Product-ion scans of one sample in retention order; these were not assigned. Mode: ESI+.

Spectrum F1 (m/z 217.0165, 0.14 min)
mz,intensity
55.052,185
83.045,363
98.970,422
101.054,133
111.038,496
115.956,354
127.070,105
133.965,226
155.060,998
157.966,205
158.002,255
173.068,999
175.975,791
199.085,223

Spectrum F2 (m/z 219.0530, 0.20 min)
mz,intensity
54.985,37
56.964,24
71.949,32
98.970,999
116.979,41
158.987,233
159.023,163
176.997,30
177.032,31
177.969,54
203.130,24

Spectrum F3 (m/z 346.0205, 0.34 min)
mz,intensity
99.086,100
115.117,313
172.977,148
194.013,127
196.028,159
214.039,289
240.016,139
241.994,200
256.009,124
258.025,153
284.004,609
285.983,166
302.013,999
327.990,122

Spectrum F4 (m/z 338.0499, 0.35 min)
mz,intensity
71.038,153
73.036,34
88.064,168
90.061,27
105.090,48
177.043,999
179.041,925
194.070,29
196.069,29
230.046,35
232.042,63
283.053,59
285.048,130

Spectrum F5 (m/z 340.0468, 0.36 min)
mz,intensity
71.038,137
73.036,67
88.065,136
90.062,57
105.091,34
143.064,22
177.043,329
179.040,999
181.037,307
196.069,27
232.041,48
234.039,47
285.048,47
287.044,96

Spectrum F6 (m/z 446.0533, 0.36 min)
mz,intensity
103.037,84
177.043,633
179.039,999
181.039,331
196.074,233
232.043,85
285.046,602
287.039,329
301.884,161
338.062,136
340.048,358
373.851,179
407.944,224
409.967,356

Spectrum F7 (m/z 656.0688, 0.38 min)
mz,intensity
112.895,706
114.894,474
136.941,618
268.835,517
270.831,539
292.876,850
294.874,999
458.864,274
459.887,347
474.835,241
475.851,478
557.863,664
557.900,342
573.811,306

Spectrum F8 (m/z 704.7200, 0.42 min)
mz,intensity
136.940,272
234.916,481
292.877,327
294.874,242
310.845,482
312.846,312
316.922,306
332.897,414
334.891,235
506.804,265
508.800,683
524.753,273
604.782,442
606.769,999

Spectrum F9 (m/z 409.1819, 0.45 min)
mz,intensity
112.895,43
114.894,77
136.940,57
138.943,18
210.877,25
212.843,25
212.869,37
234.913,24
308.854,33
310.846,157
332.050,27
349.017,29
374.275,31
409.181,999

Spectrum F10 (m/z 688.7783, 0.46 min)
mz,intensity
136.940,410
176.874,300
234.919,398
292.874,343
310.850,331
332.894,457
392.909,639
394.907,836
490.826,999
492.830,925
590.800,913
590.860,365
628.761,377
688.768,460

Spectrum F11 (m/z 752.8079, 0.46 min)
mz,intensity
136.940,251
294.875,469
294.923,209
316.914,228
318.919,251
392.904,833
474.852,320
556.896,348
572.821,484
572.876,314
654.825,327
654.889,723
692.767,395
752.814,999

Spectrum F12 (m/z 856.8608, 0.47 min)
mz,intensity
218.942,166
234.919,276
316.922,386
414.887,156
480.914,251
480.935,178
496.893,327
578.896,492
594.871,145
660.886,227
676.870,258
758.861,202
758.898,325
856.859,999

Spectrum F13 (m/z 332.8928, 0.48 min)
mz,intensity
136.941,999
234.918,757
332.894,193

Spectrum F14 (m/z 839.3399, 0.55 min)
mz,intensity
425.135,476
453.166,999
839.337,110

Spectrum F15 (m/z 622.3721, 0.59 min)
mz,intensity
105.069,52
119.084,64
121.065,37
135.083,32
208.150,30
219.174,967
267.118,65
387.182,339
404.209,173
415.211,246
427.129,34
428.129,47
432.235,64
622.370,999

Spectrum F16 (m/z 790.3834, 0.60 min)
mz,intensity
105.072,55
121.066,33
267.124,99
369.171,22
387.180,999
404.207,500
415.214,58
453.166,42
454.168,24

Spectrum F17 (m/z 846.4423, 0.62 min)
mz,intensity
119.086,142
135.081,61
281.138,148
295.118,38
397.201,39
413.884,22
415.210,999
432.236,441
846.439,139

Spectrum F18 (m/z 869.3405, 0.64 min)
mz,intensity
453.168,448
454.171,652
455.168,999

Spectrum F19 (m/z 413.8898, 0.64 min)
mz,intensity
119.083,561
119.089,193
251.015,187
267.119,145
276.926,98
310.010,415
354.031,999

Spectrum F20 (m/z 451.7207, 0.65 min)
mz,intensity
172.122,206
195.118,55
416.312,559
416.323,999
434.331,653
435.180,245

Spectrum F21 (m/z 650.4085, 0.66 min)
mz,intensity
119.085,121
135.080,26
219.174,718
281.138,53
404.192,27
415.209,431
432.232,67
432.249,59
453.167,42
454.171,45
455.157,74
456.158,23
456.177,68
650.405,999

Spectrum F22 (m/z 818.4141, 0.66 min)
mz,intensity
119.086,96
135.080,26
281.138,51
387.179,159
404.205,78
415.212,999
432.238,479
818.415,142

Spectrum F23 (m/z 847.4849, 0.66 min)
mz,intensity
119.086,154
120.089,52
135.081,58
281.139,112
282.142,52
295.118,26
397.199,20
398.204,21
415.211,999
416.215,953
432.238,399
433.242,394

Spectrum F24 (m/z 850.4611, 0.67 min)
mz,intensity
119.085,218
120.089,117
281.138,84
415.214,448
416.216,849
417.217,999
418.219,710
419.223,297
432.238,170
433.243,340
434.242,468
435.245,367
436.248,190
850.457,633

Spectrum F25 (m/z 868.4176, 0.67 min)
mz,intensity
453.166,999
454.170,903

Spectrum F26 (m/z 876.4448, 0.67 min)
mz,intensity
119.086,81
194.117,243
281.139,37
415.210,785
416.216,50
432.237,324
445.212,999
453.165,55
454.168,44
460.270,83
461.270,137
462.273,120
859.416,65
876.441,154

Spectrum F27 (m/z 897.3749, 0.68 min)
mz,intensity
453.168,999
483.168,633
897.373,137

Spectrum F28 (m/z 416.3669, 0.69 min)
mz,intensity
91.055,20
119.086,999
120.089,573
135.081,62
136.084,36
282.143,22

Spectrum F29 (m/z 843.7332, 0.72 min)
mz,intensity
413.207,105
415.212,377
416.217,246
429.178,93
429.222,123
429.257,116
429.266,77
429.299,276
432.236,114
433.239,181
437.202,108
453.168,999
455.175,185
456.172,216

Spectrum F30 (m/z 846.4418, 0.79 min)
mz,intensity
119.086,107
135.081,35
281.140,92
295.119,20
397.202,20
415.211,999
432.239,332
846.444,107

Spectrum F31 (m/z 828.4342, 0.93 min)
mz,intensity
119.086,137
135.082,24
247.134,23
263.129,135
281.135,23
369.186,21
397.200,859
414.228,999
415.210,343
432.235,130
444.255,24
460.268,254
828.433,202

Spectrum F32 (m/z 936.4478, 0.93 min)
mz,intensity
119.085,71
281.140,79
295.116,36
393.083,67
397.204,34
415.212,999
432.235,270
449.149,627
466.179,31
505.202,48
505.231,39
522.242,323
616.177,37
936.440,405

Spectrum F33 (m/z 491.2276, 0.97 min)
mz,intensity
59.063,209
195.031,26
371.206,21
377.280,18
388.208,52
409.125,22
414.200,19
432.221,24
446.216,45
455.361,17
473.352,24
473.370,22
474.265,27
491.231,999

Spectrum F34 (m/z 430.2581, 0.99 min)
mz,intensity
119.087,39
133.065,999
233.118,21
251.127,879
263.132,25
279.121,118
370.187,22
385.201,169
395.186,30
413.197,206
430.258,707

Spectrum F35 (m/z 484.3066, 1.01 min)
mz,intensity
100.112,103
101.060,59
291.226,68
317.249,60
385.348,85
389.341,195
403.355,725
413.340,562
421.368,66
431.352,999
449.360,722
467.323,125
467.372,841
484.306,467

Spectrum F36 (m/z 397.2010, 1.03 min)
mz,intensity
83.051,42
95.050,63
101.060,37
119.086,867
133.065,56
149.020,107
150.024,86
159.116,39
207.107,88
263.127,277
337.209,167
352.149,46
356.191,46
397.204,999

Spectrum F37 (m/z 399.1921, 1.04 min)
mz,intensity
119.085,471
175.011,65
199.076,47
227.045,100
235.150,83
256.957,47
283.107,64
287.069,178
299.162,90
321.207,63
338.965,105
339.220,78
343.132,999
399.194,716

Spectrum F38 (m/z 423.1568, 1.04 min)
mz,intensity
167.035,10
175.019,9
198.986,15
240.914,10
294.038,21
346.025,34
349.097,28
350.100,75
363.123,12
363.220,12
405.155,13
406.163,185
406.271,9
423.157,999

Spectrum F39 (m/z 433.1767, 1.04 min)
mz,intensity
107.086,36
119.086,422
120.090,200
129.055,25
133.064,69
134.067,35
135.079,144
136.084,100
281.143,79
282.144,140
392.170,24
398.203,32
416.214,999

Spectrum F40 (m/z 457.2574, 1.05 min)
mz,intensity
59.063,245
119.085,38
133.100,37
161.132,118
180.977,24
198.990,24
337.205,172
355.218,50
397.231,38
404.318,31
422.336,48
423.255,19
440.347,27
457.253,999

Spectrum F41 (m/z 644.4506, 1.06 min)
mz,intensity
177.116,24
230.248,999
459.260,26
591.457,26
609.477,47
627.468,31
644.460,542

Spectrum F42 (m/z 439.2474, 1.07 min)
mz,intensity
111.048,146
119.087,999
133.062,375
133.087,128
195.033,103
239.150,336
240.146,115
243.132,115
261.118,502
357.208,105
385.313,109
404.322,112
422.357,152
439.247,349

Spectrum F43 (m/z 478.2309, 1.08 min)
mz,intensity
119.087,326
133.064,48
134.068,53
186.101,57
199.126,84
230.250,83
231.106,47
419.212,54
433.179,804
437.186,138
443.237,42
443.331,69
461.208,146
478.234,999

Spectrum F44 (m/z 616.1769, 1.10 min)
mz,intensity
133.087,6
229.215,5
459.279,16
498.148,17
557.161,122
599.438,16
616.176,999

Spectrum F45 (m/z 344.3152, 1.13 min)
mz,intensity
133.085,33
152.061,37
153.071,33
157.101,40
177.111,46
215.025,71
228.104,32
233.035,70
251.050,43
326.239,34
327.013,35
327.078,999
327.205,197
344.315,164

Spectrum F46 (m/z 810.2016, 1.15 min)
mz,intensity
397.201,151
616.176,999
810.203,810

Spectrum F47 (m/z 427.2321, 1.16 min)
mz,intensity
59.063,268
101.056,17
119.085,31
120.097,19
169.103,22
232.992,53
236.159,27
286.244,39
324.325,62
410.264,47
427.237,999

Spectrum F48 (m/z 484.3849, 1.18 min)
mz,intensity
89.060,44
133.086,60
177.113,43
327.201,193
389.347,49
395.329,33
403.356,183
413.343,157
421.367,67
431.352,325
449.361,285
467.312,28
467.369,711
484.385,999

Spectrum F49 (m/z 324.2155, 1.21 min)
mz,intensity
57.038,42
115.078,100
121.029,95
149.023,909
201.055,79
203.125,40
205.085,263
279.089,198
279.159,585
289.201,344
307.171,36
307.218,42
307.251,73
324.213,999

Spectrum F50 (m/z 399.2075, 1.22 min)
mz,intensity
107.088,91
119.087,155
133.064,82
134.069,120
135.080,181
136.083,152
199.074,135
208.105,121
209.107,126
265.134,201
299.165,89
317.115,149
338.964,103
399.208,999

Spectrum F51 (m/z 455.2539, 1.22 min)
mz,intensity
59.063,999
133.063,24
395.109,44
419.341,28
455.255,824

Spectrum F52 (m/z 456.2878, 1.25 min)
mz,intensity
59.063,142
60.067,11
98.097,21
119.084,12
156.138,223
239.151,14
279.233,9
397.196,28
398.243,17
403.318,26
421.283,11
421.337,18
439.345,28
456.287,999

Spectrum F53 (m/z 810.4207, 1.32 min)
mz,intensity
397.202,38
557.160,25
616.177,999
793.524,21

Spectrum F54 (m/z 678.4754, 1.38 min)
mz,intensity
89.062,15
133.088,19
184.071,17
291.239,25
502.266,19
558.283,66
616.181,16
616.234,29
617.168,17
618.177,107
618.235,16
618.308,280
661.454,136
678.473,999

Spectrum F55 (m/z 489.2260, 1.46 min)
mz,intensity
59.062,353
105.069,51
119.086,17
133.065,20
195.035,17
249.113,43
250.119,37
369.169,24
392.347,19
416.214,18
431.174,21
471.341,18
472.280,41
489.228,999

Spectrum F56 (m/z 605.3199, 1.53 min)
mz,intensity
59.063,76
184.073,37
195.036,42
217.019,50
317.178,133
411.038,19
411.052,22
529.353,18
545.373,23
545.391,26
546.356,34
547.358,250
588.231,22
605.321,999

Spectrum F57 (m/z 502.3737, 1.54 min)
mz,intensity
89.062,34
121.065,31
133.086,33
165.088,30
291.231,100
313.274,50
330.279,32
359.207,194
361.271,172
443.275,75
484.284,100
485.292,75
485.344,513
502.369,999

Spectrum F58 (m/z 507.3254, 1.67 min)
mz,intensity
86.098,22
104.107,126
184.073,172
195.058,26
313.273,61
459.247,360
460.244,27
462.281,38
462.297,21
478.332,156
496.336,999
497.348,23
498.323,30
507.326,496

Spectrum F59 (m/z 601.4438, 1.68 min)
mz,intensity
89.061,125
133.085,252
134.089,69
177.113,167
178.116,59
221.136,61
266.169,30
328.203,34
371.228,59
415.254,643
416.255,999
496.334,67
519.321,71
584.443,233

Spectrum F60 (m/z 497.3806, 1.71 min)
mz,intensity
60.083,21
86.098,73
104.108,325
105.111,123
125.000,102
166.063,32
184.073,999
185.076,503
258.110,34
313.273,32
314.277,111
420.259,44
479.333,775
495.752,71

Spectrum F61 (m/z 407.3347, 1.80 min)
mz,intensity
89.062,191
133.086,160
149.020,155
150.049,81
177.110,132
184.072,90
207.036,68
208.028,95
224.063,102
239.149,999
326.235,175
347.029,70
362.266,90
390.293,312

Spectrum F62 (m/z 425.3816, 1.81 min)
mz,intensity
89.061,235
90.065,57
133.087,304
134.090,109
151.096,32
177.112,65
178.115,39
195.123,35
196.126,21
239.149,999
240.153,862
408.339,753

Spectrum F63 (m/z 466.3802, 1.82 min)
mz,intensity
59.064,102
272.265,69
279.232,175
305.215,100
317.251,66
353.326,63
385.341,58
387.314,64
389.339,283
395.328,147
403.355,275
413.344,686
431.354,999
449.362,847

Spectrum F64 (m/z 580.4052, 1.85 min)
mz,intensity
104.107,25
184.074,112
504.346,54
522.355,999
580.409,114

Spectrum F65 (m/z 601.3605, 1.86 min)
mz,intensity
59.063,52
116.968,58
184.075,99
195.037,747
377.205,22
416.247,39
416.272,35
519.322,52
541.239,54
544.345,56
548.454,63
584.421,21
584.470,35
601.363,999

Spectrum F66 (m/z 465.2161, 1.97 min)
mz,intensity
119.086,108
131.086,47
197.074,107
220.125,366
223.148,112
225.068,57
235.149,999
237.165,279
281.109,115
299.119,66
313.138,101
331.147,537
448.350,73
465.213,187

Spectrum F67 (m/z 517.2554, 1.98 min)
mz,intensity
105.071,67
119.087,382
195.036,103
204.185,51
397.169,132
414.280,36
457.286,117
457.335,38
458.291,248
481.374,49
499.368,50
500.285,86
500.311,86
517.258,999

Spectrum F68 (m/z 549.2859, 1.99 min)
mz,intensity
59.064,118
104.109,73
119.086,46
184.074,227
185.077,52
195.038,26
398.207,30
412.183,24
435.167,27
489.245,33
490.241,122
531.368,94
532.276,223
549.292,999

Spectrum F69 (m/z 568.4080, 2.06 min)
mz,intensity
104.108,25
184.074,103
492.343,57
510.355,999
568.407,108

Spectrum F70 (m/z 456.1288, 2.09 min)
mz,intensity
299.023,65
349.229,32
359.063,34
369.068,48
399.078,674
415.108,301
417.091,39
433.120,219
443.121,140
456.133,999

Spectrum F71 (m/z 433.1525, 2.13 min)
mz,intensity
147.022,29
147.117,45
205.040,24
215.144,47
223.052,124
243.175,23
244.999,54
271.205,81
279.116,122
321.029,203
335.179,170
377.094,394
416.218,22
433.156,999

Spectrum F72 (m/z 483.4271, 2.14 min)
mz,intensity
89.061,223
90.065,40
133.087,271
134.090,89
177.112,137
178.116,59
195.122,34
239.149,39
240.154,23
283.176,999
284.179,918
466.382,534

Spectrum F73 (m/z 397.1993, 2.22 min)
mz,intensity
119.086,668
133.070,75
135.084,84
149.024,115
197.127,107
263.135,88
296.194,142
315.161,317
335.286,66
352.321,224
356.189,94
356.210,130
380.333,135
397.199,999

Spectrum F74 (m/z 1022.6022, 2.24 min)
mz,intensity
433.154,80
492.343,999
534.273,201
1022.608,138

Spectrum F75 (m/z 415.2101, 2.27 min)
mz,intensity
119.086,45
295.194,999
313.205,261
331.216,35
355.217,268
355.249,25
373.228,45
415.210,225

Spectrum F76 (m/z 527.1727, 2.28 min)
mz,intensity
116.966,17
133.086,19
184.074,108
185.077,72
186.077,67
195.036,106
327.206,27
328.202,36
328.213,16
457.153,51
471.112,26
510.186,402
510.414,49
527.170,999

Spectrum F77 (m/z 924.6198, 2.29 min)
mz,intensity
195.122,310
377.324,646
394.350,999
411.051,35
412.045,24
531.269,27
546.351,41
651.388,41
847.587,29
847.614,52
864.592,26
865.609,32
882.630,31
924.627,69

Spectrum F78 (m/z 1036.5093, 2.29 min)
mz,intensity
119.086,28
397.196,59
411.181,42
531.273,999
548.297,419
1036.504,329

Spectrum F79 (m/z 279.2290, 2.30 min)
mz,intensity
98.976,921
121.028,57
149.023,999
158.996,676
159.033,400
171.036,77
173.051,99
177.005,126
201.045,589
205.092,103
219.019,164
219.056,148
219.090,81
279.230,372

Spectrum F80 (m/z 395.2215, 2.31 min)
mz,intensity
89.062,178
133.086,162
134.089,83
156.979,76
158.995,58
170.995,95
195.123,893
196.126,556
313.166,694
331.173,86
354.195,329
372.206,65
378.327,999
395.221,203

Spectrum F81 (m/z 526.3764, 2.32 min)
mz,intensity
86.099,8
89.061,8
125.001,15
133.087,12
184.073,314
185.076,146
186.077,100
327.201,47
445.406,9
453.124,11
508.367,35
509.184,137
509.406,26
526.377,999

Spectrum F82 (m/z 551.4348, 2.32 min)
mz,intensity
119.086,242
120.088,118
133.065,59
237.163,89
238.164,84
295.195,966
309.133,54
313.204,240
357.288,59
414.191,103
491.224,37
510.194,64
534.288,999
551.437,821

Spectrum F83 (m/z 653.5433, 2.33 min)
mz,intensity
59.063,105
295.194,57
296.198,27
313.204,18
314.207,17
397.229,11
459.323,15
551.453,17
552.438,89
593.388,64
593.472,10
608.381,12
612.450,13
653.542,999

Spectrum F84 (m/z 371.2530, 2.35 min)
mz,intensity
59.062,56
156.979,98
158.996,36
170.997,81
173.011,53
185.010,71
195.035,77
268.262,68
313.168,521
330.188,195
331.176,54
348.205,90
354.188,38
371.255,999

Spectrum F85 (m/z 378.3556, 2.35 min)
mz,intensity
89.059,30
100.115,32
128.109,24
133.085,43
151.096,157
195.121,22
279.096,54
318.181,48
324.204,29
324.221,72
325.211,29
342.226,30
361.258,31
378.357,999

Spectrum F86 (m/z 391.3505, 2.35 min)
mz,intensity
59.063,346
121.032,18
149.024,148
167.028,16
195.034,22
197.038,34
263.176,26
279.164,54
295.193,21
328.271,36
346.278,30
373.301,31
374.203,35
391.353,999

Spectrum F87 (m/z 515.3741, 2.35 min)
mz,intensity
59.059,27
100.113,25
247.169,115
265.177,165
265.197,22
273.182,140
291.195,93
321.235,48
395.164,60
431.080,35
473.190,29
480.400,22
498.422,52
515.376,999

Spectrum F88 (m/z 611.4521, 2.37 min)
mz,intensity
279.229,196
280.239,187
295.193,571
296.223,76
313.206,184
403.354,91
404.365,195
540.450,111
551.438,539
558.458,400
569.451,112
576.471,999
594.482,877
611.443,217

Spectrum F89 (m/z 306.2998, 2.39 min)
mz,intensity
57.073,26
71.089,30
85.103,26
89.061,382
107.072,999
113.061,45
289.277,516
306.301,125

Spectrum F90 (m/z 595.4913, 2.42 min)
mz,intensity
245.223,77
279.234,170
391.356,216
401.193,249
421.370,76
435.351,192
496.331,73
541.461,137
542.466,131
559.476,560
560.474,844
577.480,999
578.484,249
595.486,772

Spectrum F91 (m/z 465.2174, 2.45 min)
mz,intensity
119.087,42
197.071,50
205.100,27
208.126,30
220.125,384
223.149,181
225.068,75
235.147,999
237.164,163
251.143,42
281.110,104
299.121,41
313.136,68
331.146,962

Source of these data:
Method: positive mode
Run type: pooled QC
Project: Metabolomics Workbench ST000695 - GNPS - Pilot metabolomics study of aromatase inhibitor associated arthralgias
